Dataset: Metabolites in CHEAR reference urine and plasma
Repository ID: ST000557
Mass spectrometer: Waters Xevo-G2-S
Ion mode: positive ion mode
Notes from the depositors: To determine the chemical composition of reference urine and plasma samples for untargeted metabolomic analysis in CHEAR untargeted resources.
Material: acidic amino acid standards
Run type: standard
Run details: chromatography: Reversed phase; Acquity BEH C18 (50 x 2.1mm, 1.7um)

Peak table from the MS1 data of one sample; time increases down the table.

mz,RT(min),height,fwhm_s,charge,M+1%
502.121,4.45,3.1e2,9,-,-
259.024,4.47,9.1e2,17,-,-
251.081,4.47,8.0e2,9,-,-
125.996,4.47,6.9e2,6,-,-
221.014,4.47,5.4e2,11,-,-
682.113,4.47,4.5e2,7,-,-
368.117,4.47,4.0e2,7,-,-
360.076,4.47,3.8e2,8,-,-
858.070,4.47,3.8e2,9,-,-
239.046,4.47,3.1e2,13,-,-
379.993,4.47,3.0e2,13,-,-
525.110,4.49,7.3e2,8,-,-
122.545,4.49,6.8e2,31,-,-
280.095,4.49,3.7e2,13,-,-
288.919,4.50,6.9e2,26,-,-
141.960,4.50,5.9e2,22,-,-
195.535,4.50,4.0e2,16,-,-
175.032,4.50,3.7e2,10,-,-
172.102,4.50,2.8e2,10,-,-
221.028,4.50,2.7e2,18,-,-
154.990,4.50,2.2e2,8,-,-
238.049,4.52,8.8e2,3,-,-
139.988,4.52,7.5e2,17,-,-
194.115,4.52,7.4e2,6,-,-
168.023,4.52,2.5e2,13,-,-
112.019,4.54,4.1e2,7,-,-
276.053,4.54,3.9e2,19,-,-
301.073,4.54,3.5e2,6,-,-
377.038,4.54,1.9e2,8,-,-
178.122,4.55,1.1e3,14,-,-
172.959,4.55,6.4e2,9,-,-
585.039,4.55,6.4e2,6,-,-
221.018,4.55,6.2e2,22,-,-
186.967,4.55,5.2e2,14,-,-
547.093,4.55,4.8e2,6,-,-
138.991,4.55,3.9e2,17,-,-
160.083,4.57,6.6e2,14,-,-
255.947,4.57,5.9e2,6,-,-
359.091,4.57,5.3e2,6,-,-
292.009,4.57,3.8e2,8,-,-
